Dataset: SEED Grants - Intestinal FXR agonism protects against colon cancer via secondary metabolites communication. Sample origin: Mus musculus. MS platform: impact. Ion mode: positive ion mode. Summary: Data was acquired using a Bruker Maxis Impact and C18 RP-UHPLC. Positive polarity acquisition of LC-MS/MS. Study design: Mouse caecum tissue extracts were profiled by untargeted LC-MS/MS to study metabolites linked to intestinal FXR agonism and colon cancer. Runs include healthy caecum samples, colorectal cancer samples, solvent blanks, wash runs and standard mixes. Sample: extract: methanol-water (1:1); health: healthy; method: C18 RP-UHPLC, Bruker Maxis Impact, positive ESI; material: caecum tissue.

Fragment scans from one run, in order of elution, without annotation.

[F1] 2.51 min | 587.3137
|Product m/z|relative abundance|
|-----|-----|
|216.0962|100|
|301.0734|38|
|311.1455|25|
|181.0613|21|
|105.0658|14|
|329.1825|13|
|243.1070|12|
|302.0837|11|
|284.1632|11|
|172.0718|10|
|192.0306|10|
|430.2291|9|
|297.1006|9|
|187.1089|9|

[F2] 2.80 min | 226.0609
|Product m/z|relative abundance|
|-----|-----|
|181.0760|100|
|199.0880|42|
|154.0648|34|
|168.0767|8|
|155.0675|8|
|173.0935|7|
|216.1370|7|
|197.0758|7|
|145.0743|7|
|189.1489|7|
|162.0709|6|
|72.9368|6|
|128.0648|6|
|145.1123|6|

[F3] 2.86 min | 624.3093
|Product m/z|relative abundance|
|-----|-----|
|622.0289|100|
|540.0060|13|
|477.9903|5|
|558.0164|5|
|393.9703|3|
|475.9946|3|
|455.9876|3|
|415.9724|2|
|413.9765|2|
|541.0103|2|
|331.9547|2|
|351.9616|1|
|289.9434|1|
|457.9887|1|

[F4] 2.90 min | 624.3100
|Product m/z|relative abundance|
|-----|-----|
|622.0289|100|
|540.0062|14|
|477.9898|5|
|558.0151|4|
|393.9711|3|
|475.9932|3|
|455.9870|3|
|415.9731|2|
|413.9754|2|
|541.0104|2|
|331.9536|2|
|289.9438|1|

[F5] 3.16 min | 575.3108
|Product m/z|relative abundance|
|-----|-----|
|185.1646|100|
|365.2187|29|
|218.1491|24|
|263.1391|24|
|258.1096|23|
|120.0813|21|
|230.1126|20|
|213.1620|19|
|86.0968|19|
|228.1348|18|
|340.1505|17|
|147.1116|15|
|217.0807|14|
|480.2446|14|

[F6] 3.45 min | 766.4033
|Product m/z|relative abundance|
|-----|-----|
|228.1366|100|
|442.2696|34|
|341.2208|31|
|373.2137|27|
|229.1361|27|
|200.1417|24|
|215.1429|22|
|718.3303|21|
|545.7733|19|
|155.0815|18|
|211.1051|17|
|183.1152|16|
|589.2769|16|
|268.1652|14|

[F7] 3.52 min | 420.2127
|Product m/z|relative abundance|
|-----|-----|
|146.0958|100|
|294.1570|94|
|193.0950|54|
|180.1028|45|
|301.1498|30|
|249.1626|30|
|194.1011|18|
|150.0917|14|
|166.0867|13|
|293.1518|11|
|133.1042|11|
|223.0837|10|
|148.0762|10|
|175.0857|9|

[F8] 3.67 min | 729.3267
|Product m/z|relative abundance|
|-----|-----|
|332.1095|100|
|199.0711|87|
|314.0973|80|
|189.0857|50|
|217.0816|49|
|248.1610|32|
|567.3122|30|
|466.2667|28|
|219.0780|27|
|144.0660|26|
|395.2308|26|
|333.1135|24|
|171.0774|20|
|318.1115|18|

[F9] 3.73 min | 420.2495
|Product m/z|relative abundance|
|-----|-----|
|295.1637|100|
|249.1613|85|
|168.1010|80|
|420.2478|77|
|194.1039|66|
|277.1540|40|
|193.0979|32|
|296.1682|25|
|374.2451|21|
|250.1600|17|
|294.1571|15|
|321.1855|15|
|303.1721|14|
|180.1002|13|

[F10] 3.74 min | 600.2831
|Product m/z|relative abundance|
|-----|-----|
|114.0558|100|
|502.3164|77|
|503.3219|15|
|597.3786|9|
|282.1816|9|
|173.1269|8|
|213.1239|8|
|159.0740|8|
|180.1003|7|
|287.1158|6|
|120.0804|6|
|180.1175|6|
|209.1027|6|
|132.0956|6|

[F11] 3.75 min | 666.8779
|Product m/z|relative abundance|
|-----|-----|
|622.0245|100|
|191.1192|89|
|219.1145|65|
|120.0813|63|
|411.2358|22|
|290.1465|22|
|173.0872|21|
|347.2271|20|
|460.3164|18|
|185.1644|17|
|327.2009|17|
|329.1432|16|
|220.1274|16|
|623.0358|16|

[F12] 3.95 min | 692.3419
|Product m/z|relative abundance|
|-----|-----|
|159.0923|100|
|130.0649|65|
|331.1539|60|
|458.1859|41|
|345.1049|37|
|230.0759|35|
|187.1438|34|
|235.1199|28|
|504.3286|25|
|245.1339|24|
|622.0314|22|
|234.1364|21|
|260.1935|19|
|132.0797|18|

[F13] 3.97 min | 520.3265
|Product m/z|relative abundance|
|-----|-----|
|114.0551|100|
|520.3246|31|
|474.3226|18|
|475.3242|6|
|115.0564|5|
|456.3065|4|
|116.0717|3|
|424.2838|3|
|438.2974|3|
|189.1288|2|
|215.1396|2|
|501.3687|2|
|185.1032|2|
|457.3101|2|

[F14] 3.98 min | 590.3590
|Product m/z|relative abundance|
|-----|-----|
|588.3627|100|
|570.3553|18|
|571.3536|8|
|156.0781|7|
|524.3453|5|
|542.3613|5|
|110.0700|4|
|552.3406|3|
|506.3350|3|
|129.1017|3|
|525.3455|2|
|543.3567|2|
|213.1612|2|
|95.0606|2|

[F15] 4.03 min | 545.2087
|Product m/z|relative abundance|
|-----|-----|
|110.0717|100|
|527.3170|61|
|258.1408|48|
|276.1581|44|
|147.1145|41|
|458.2203|40|
|269.1281|39|
|156.0732|38|
|318.1003|36|
|528.3206|34|
|130.0858|32|
|232.0766|32|
|543.3445|31|
|201.1180|30|

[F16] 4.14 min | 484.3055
|Product m/z|relative abundance|
|-----|-----|
|484.3072|100|
|233.1440|8|
|183.1094|8|
|197.1225|5|
|180.0993|5|
|468.3049|5|
|168.1020|4|
|171.1174|4|
|234.1462|4|
|269.1582|3|
|440.3238|3|
|167.0820|3|
|147.1154|3|
|303.1770|3|

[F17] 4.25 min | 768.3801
|Product m/z|relative abundance|
|-----|-----|
|180.1011|100|
|339.1197|87|
|303.1689|23|
|181.1059|19|
|466.2164|17|
|327.1245|13|
|199.0693|12|
|340.1225|12|
|240.1407|12|
|184.0714|11|
|228.1380|10|
|260.1061|10|
|740.3232|10|
|143.0778|9|

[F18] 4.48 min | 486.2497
|Product m/z|relative abundance|
|-----|-----|
|197.1180|100|
|196.1116|14|
|198.1212|12|
|183.1021|3|
|182.0962|1|

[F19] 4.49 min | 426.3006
|Product m/z|relative abundance|
|-----|-----|
|426.2995|100|
|424.2845|10|
|353.2427|3|
|407.2766|1|
|134.1013|1|
|252.1906|1|
|157.1035|1|
|137.0593|1|
|227.1758|1|
|245.1950|1|
|120.0806|1|
|136.0811|1|
|181.1116|1|
|247.1659|1|

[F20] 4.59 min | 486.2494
|Product m/z|relative abundance|
|-----|-----|
|197.1179|100|
|198.1215|12|
|196.1117|11|

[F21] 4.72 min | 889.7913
|Product m/z|relative abundance|
|-----|-----|
|500.2126|100|
|429.1745|91|
|314.1459|82|
|315.1339|72|
|186.0864|69|
|483.1813|65|
|158.0911|60|
|771.3943|53|
|634.3292|48|
|242.1483|45|
|613.2937|42|
|244.0929|39|
|412.1489|38|
|357.1770|34|

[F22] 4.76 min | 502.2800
|Product m/z|relative abundance|
|-----|-----|
|211.0974|100|
|500.3365|30|
|197.1181|21|
|212.0996|18|
|211.1342|14|
|183.1022|9|
|502.2848|7|
|210.1278|6|
|210.0900|6|
|184.0882|5|
|212.1394|5|
|198.1212|5|
|483.2607|5|
|355.2640|4|

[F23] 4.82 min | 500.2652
|Product m/z|relative abundance|
|-----|-----|
|211.1337|100|
|197.1179|17|
|212.1370|13|
|210.1272|11|
|500.2635|5|
|196.1110|5|
|198.1219|2|

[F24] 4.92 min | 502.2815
|Product m/z|relative abundance|
|-----|-----|
|197.1178|100|
|211.1344|84|
|502.2799|71|
|211.0986|18|
|198.1215|15|
|196.1115|14|
|212.1379|12|
|210.1275|11|
|487.2535|5|
|179.0921|3|
|173.1333|3|
|159.1149|3|
|175.1467|3|
|183.1066|3|

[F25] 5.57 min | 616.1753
|Product m/z|relative abundance|
|-----|-----|
|616.1754|100|
|557.1617|42|
|558.1674|13|
|614.1791|10|
|555.1719|2|
|498.1465|2|
|559.1628|1|
|556.1682|1|
|110.0733|1|
|540.0232|1|
|201.1675|1|
|521.1357|1|
|224.9353|1|
|557.9954|1|

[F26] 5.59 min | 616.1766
|Product m/z|relative abundance|
|-----|-----|
|616.1759|100|
|557.1622|48|
|558.1683|14|
|614.1798|6|
|555.1659|4|
|498.1469|3|
|559.1677|3|
|499.1511|1|
|543.1584|1|
|523.3127|1|
|614.3291|1|
|248.9889|1|
|159.1187|1|
|598.1659|1|

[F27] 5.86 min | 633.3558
|Product m/z|relative abundance|
|-----|-----|
|633.3582|100|
|274.1109|18|
|164.0363|18|
|91.0539|14|
|133.0970|13|
|144.1027|13|
|161.1387|11|
|157.0493|10|
|429.1523|10|
|411.2586|9|
|131.0845|9|
|130.0843|9|
|93.0696|9|
|571.1606|8|

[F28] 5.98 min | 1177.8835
|Product m/z|relative abundance|
|-----|-----|
|357.2782|100|
|358.2814|27|
|375.2890|14|
|785.5895|9|
|339.2680|6|
|786.5921|5|
|376.2935|3|
|359.2849|3|
|373.2729|2|
|340.2719|2|
|767.5818|2|
|355.2624|2|
|393.3000|2|
|783.5748|1|

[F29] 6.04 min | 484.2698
|Product m/z|relative abundance|
|-----|-----|
|197.1181|100|
|211.1335|95|
|484.2701|63|
|212.1371|17|
|198.1212|15|
|196.1114|12|
|210.1278|9|
|469.2461|5|
|470.2488|2|
|466.2589|2|
|213.1413|1|

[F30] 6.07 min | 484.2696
|Product m/z|relative abundance|
|-----|-----|
|197.1180|100|
|211.1334|94|
|484.2696|50|
|196.1110|21|
|212.1371|14|
|198.1219|13|
|210.1257|12|
|469.2463|3|
|299.2576|2|
|470.2514|2|
|177.0786|2|
|466.2639|1|
|183.1040|1|
|123.1154|1|

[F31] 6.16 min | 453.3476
|Product m/z|relative abundance|
|-----|-----|
|175.1215|100|
|95.0859|15|
|279.2296|12|
|109.0996|9|
|176.1240|9|
|409.3033|7|
|398.3059|7|
|184.0741|7|
|145.1005|6|
|223.1654|6|
|147.1151|6|
|271.1998|5|
|397.3085|5|
|235.0719|5|

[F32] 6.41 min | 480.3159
|Product m/z|relative abundance|
|-----|-----|
|480.3176|100|
|149.0982|24|
|147.1177|23|
|137.1358|20|
|162.0497|20|
|353.7806|19|
|409.2096|19|
|213.1690|17|
|221.2299|17|
|217.1592|16|
|325.2797|16|
|183.9865|16|
|269.8275|15|
|405.2515|15|

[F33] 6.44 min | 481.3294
|Product m/z|relative abundance|
|-----|-----|
|481.3292|100|
|479.3182|19|
|478.3263|8|
|184.0693|7|
|93.0714|6|
|159.1146|6|
|167.0630|6|
|104.1063|5|
|121.0990|5|
|197.1142|5|
|187.1408|5|
|171.1335|5|
|305.2379|5|
|151.1125|5|

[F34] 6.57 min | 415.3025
|Product m/z|relative abundance|
|-----|-----|
|415.3050|100|
|157.1007|10|
|175.1508|7|
|107.0838|6|
|147.1132|6|
|323.2569|6|
|115.0698|5|
|189.1656|4|
|199.1454|4|
|201.0821|4|
|357.3244|4|
|171.1233|4|
|98.9854|4|
|99.0427|4|

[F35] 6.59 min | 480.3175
|Product m/z|relative abundance|
|-----|-----|
|480.3174|100|
|339.2935|17|
|340.2905|10|
|149.0942|8|
|308.2917|8|
|277.8854|5|
|237.1739|5|
|312.8125|5|
|175.1434|5|
|244.1817|5|
|217.1120|5|
|310.2814|4|
|435.0896|4|
|105.0648|4|

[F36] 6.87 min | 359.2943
|Product m/z|relative abundance|
|-----|-----|
|163.1480|100|
|135.1159|93|
|150.0575|84|
|248.1682|58|
|121.1004|51|
|162.0933|51|
|192.1035|50|
|122.0578|49|
|262.1752|47|
|108.0998|43|
|147.1157|42|
|301.1329|42|
|249.1845|41|
|106.0489|40|

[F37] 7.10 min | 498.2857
|Product m/z|relative abundance|
|-----|-----|
|211.1337|100|
|197.1182|53|
|498.2853|26|
|212.1371|15|
|210.1275|11|
|198.1214|8|
|196.1117|8|
|483.2606|2|
|213.1403|1|
|225.1491|1|

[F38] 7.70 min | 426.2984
|Product m/z|relative abundance|
|-----|-----|
|426.2962|100|
|120.0811|15|
|171.1169|12|
|424.2834|11|
|118.0873|11|
|140.0690|10|
|121.0643|10|
|193.1627|9|
|131.0816|8|
|151.0819|8|
|311.2349|7|
|95.0885|7|
|145.0999|7|
|177.1646|7|

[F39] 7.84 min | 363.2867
|Product m/z|relative abundance|
|-----|-----|
|140.9845|100|
|166.9996|87|
|158.9957|82|
|191.0006|79|
|185.0106|75|
|170.9950|61|
|151.0055|60|
|153.9925|59|
|174.9906|57|
|223.0285|56|
|157.0158|55|
|142.9772|52|
|161.0087|52|
|189.0051|52|

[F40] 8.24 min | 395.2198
|Product m/z|relative abundance|
|-----|-----|
|174.9896|100|
|189.0060|75|
|173.0123|39|
|176.9874|34|
|170.9957|33|
|177.0027|30|
|203.0213|28|
|148.9607|24|
|130.9999|22|
|199.0267|22|
|116.9732|21|
|142.9985|20|
|191.0010|19|
|185.0103|19|

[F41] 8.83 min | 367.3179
|Product m/z|relative abundance|
|-----|-----|
|367.3158|100|
|281.0433|12|
|352.3076|10|
|155.0383|8|
|175.1462|8|
|160.0408|8|
|168.0414|7|
|239.8849|7|
|326.3048|7|
|240.0404|6|
|152.0701|5|
|244.9779|5|
|284.0809|5|
|287.2910|5|

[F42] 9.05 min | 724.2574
|Product m/z|relative abundance|
|-----|-----|
|683.2317|100|
|685.2308|42|
|684.2377|35|
|686.2303|8|
|667.1998|6|
|101.0705|5|
|669.1924|4|
|687.2430|2|
|679.2330|2|
|627.1605|2|
|683.3734|2|
|702.2346|2|
|677.2194|2|
|701.2357|2|

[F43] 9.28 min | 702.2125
|Product m/z|relative abundance|
|-----|-----|
|355.0696|100|
|359.0279|72|
|299.0632|71|
|223.0638|68|
|356.0704|43|
|225.0425|30|
|285.0106|27|
|429.0888|22|
|371.0993|20|
|357.0680|18|
|373.0860|17|
|361.0261|16|
|300.0643|14|
|341.0184|14|

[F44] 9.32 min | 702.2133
|Product m/z|relative abundance|
|-----|-----|
|355.0699|100|
|359.0284|82|
|299.0582|71|
|356.0709|61|
|223.0627|43|
|285.0082|30|
|225.0430|29|
|371.1047|27|
|360.0248|23|
|341.0230|23|
|429.0898|20|
|282.0508|15|
|301.0556|14|
|300.0651|13|

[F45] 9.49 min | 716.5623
|Product m/z|relative abundance|
|-----|-----|
|264.2677|100|
|265.2706|17|
|518.4930|16|
|252.2685|16|
|282.2771|9|
|537.5058|8|
|520.5067|7|
|536.5042|7|
|253.2716|5|
|519.4981|5|
|506.4920|4|
|698.5549|4|
|254.2519|4|
|272.2594|4|

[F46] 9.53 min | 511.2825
|Product m/z|relative abundance|
|-----|-----|
|142.9384|100|
|222.0956|8|
|296.2033|8|
|508.4781|7|
|285.1546|7|
|326.9997|6|
|480.8440|6|
|168.9196|6|
|259.0879|6|
|246.1081|5|
|270.2720|5|
|205.9462|5|
|269.3042|5|
|143.9370|5|

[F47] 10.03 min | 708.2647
|Product m/z|relative abundance|
|-----|-----|
|667.2366|100|
|669.2367|50|
|668.2396|33|
|670.2288|11|
|685.2487|9|
|651.2106|8|
|671.2142|6|
|653.2028|5|
|611.1805|5|
|333.0707|4|
|687.2408|4|
|433.1206|4|
|652.2059|4|
|686.2516|3|

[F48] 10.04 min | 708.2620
|Product m/z|relative abundance|
|-----|-----|
|667.2365|100|
|669.2342|52|
|668.2440|26|
|651.2072|14|
|685.2393|13|
|333.0666|8|
|472.3481|8|
|670.2224|8|
|671.2212|6|
|653.2019|6|
|471.3578|5|
|687.2430|5|
|433.1239|5|
|708.2568|4|

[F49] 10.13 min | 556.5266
|Product m/z|relative abundance|
|-----|-----|
|264.2661|100|
|282.2776|34|
|252.2662|33|
|312.2508|21|
|265.2701|19|
|253.2684|11|
|219.2114|8|
|284.8136|8|
|300.2907|7|
|254.2483|6|
|107.0896|6|
|538.5131|5|
|554.5765|5|
|330.2629|5|

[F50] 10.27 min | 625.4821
|Product m/z|relative abundance|
|-----|-----|
|622.0288|100|
|623.0300|56|
|625.4792|23|
|540.0007|16|
|393.9723|5|
|558.0149|5|
|477.9915|4|
|541.0027|3|
|542.0153|3|
|456.9901|3|
|413.9705|3|
|455.9962|3|
|476.9957|2|
|331.9576|2|

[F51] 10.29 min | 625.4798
|Product m/z|relative abundance|
|-----|-----|
|622.0300|100|
|623.0292|57|
|540.0048|17|
|625.4819|15|
|477.9893|9|
|351.9582|5|
|541.0058|5|
|475.9963|4|
|559.0172|4|
|393.9596|4|
|558.0179|4|
|290.9194|3|
|413.9765|3|
|182.9669|3|

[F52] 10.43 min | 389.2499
|Product m/z|relative abundance|
|-----|-----|
|389.2497|100|
|387.2376|20|
|169.0401|6|
|213.0707|6|
|115.0369|5|
|154.0522|5|
|339.0430|4|
|161.0346|4|
|278.1035|4|
|362.1788|4|
|132.9814|4|
|287.1019|4|

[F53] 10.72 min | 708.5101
|Product m/z|relative abundance|
|-----|-----|
|551.3279|100|
|495.2644|100|
|607.3918|80|
|663.4528|49|
|608.3938|32|
|552.3300|31|
|496.2670|29|
|664.4545|24|
|439.1994|22|
|706.4813|15|
|706.1459|9|
|609.4063|9|
|706.8132|8|
|440.2101|7|

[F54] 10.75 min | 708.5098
|Product m/z|relative abundance|
|-----|-----|
|551.3280|100|
|495.2655|100|
|607.3904|84|
|663.4557|64|
|608.3928|39|
|496.2677|36|
|552.3322|35|
|664.4572|30|
|439.2052|16|
|665.4593|8|
|553.3299|6|
|609.3983|6|
|383.1390|5|
|706.4807|5|

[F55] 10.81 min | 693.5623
|Product m/z|relative abundance|
|-----|-----|
|693.5616|100|
|426.2901|4|
|184.8950|4|
|469.0670|4|
|226.9512|4|
|319.0036|4|
|474.8336|4|
|190.8982|3|
|354.2637|3|
|525.2983|3|
|175.0444|3|
|298.1418|3|
|353.2610|3|

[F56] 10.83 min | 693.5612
|Product m/z|relative abundance|
|-----|-----|
|693.5615|100|
|615.2053|5|
|122.9835|3|
|353.2697|3|
|574.2143|3|
|245.9639|3|
|123.0556|3|
|635.4359|3|
|354.2665|3|
|229.0058|3|
|307.1474|3|
|474.0788|3|
|216.9148|3|
|247.1540|3|

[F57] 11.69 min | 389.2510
|Product m/z|relative abundance|
|-----|-----|
|389.2513|100|
|387.2410|17|
|387.2690|15|
|218.0745|5|
|331.1922|5|
|229.8725|5|
|196.0049|4|
|318.9789|4|
|314.2089|4|

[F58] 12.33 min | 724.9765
|Product m/z|relative abundance|
|-----|-----|
|701.9608|100|
|703.9604|38|
|683.9517|22|
|711.9565|15|
|702.9678|14|
|602.0214|12|
|681.9604|11|
|685.9521|7|
|713.9496|6|
|582.0196|5|
|704.9560|4|
|663.9420|4|
|684.9507|4|
|639.9450|3|

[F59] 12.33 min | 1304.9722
|Product m/z|relative abundance|
|-----|-----|
|701.9601|100|
|703.9574|47|
|683.9507|22|
|711.9561|12|
|1304.9636|12|
|702.9634|10|
|685.9521|5|
|704.9589|4|
|713.9580|4|
|684.9598|3|
|681.9586|3|
|683.8386|2|
|248.9025|1|
|230.8955|1|

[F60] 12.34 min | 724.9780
|Product m/z|relative abundance|
|-----|-----|
|701.9597|100|
|703.9615|37|
|683.9548|21|
|702.9645|14|
|711.9565|14|
|681.9550|10|
|582.0192|7|
|684.9520|5|
|685.9465|5|
|622.0339|4|
|602.0182|4|
|724.9791|4|
|129.1039|4|
|663.9421|4|

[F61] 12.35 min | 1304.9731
|Product m/z|relative abundance|
|-----|-----|
|701.9603|100|
|703.9586|45|
|683.9483|19|
|1304.9661|19|
|702.9627|13|
|711.9583|12|
|685.9466|11|
|704.9597|5|
|713.9547|5|
|681.9590|4|
|684.9564|3|
|622.0339|3|
|602.0179|2|
|712.9662|2|

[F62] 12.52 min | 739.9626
|Product m/z|relative abundance|
|-----|-----|
|695.9767|100|
|739.9648|96|
|677.9640|82|
|721.9509|74|
|602.0217|68|
|540.0067|52|
|722.9586|34|
|622.0286|29|
|678.9633|21|
|719.9580|20|
|520.0078|15|
|694.9841|14|
|696.9838|13|
|208.8822|12|
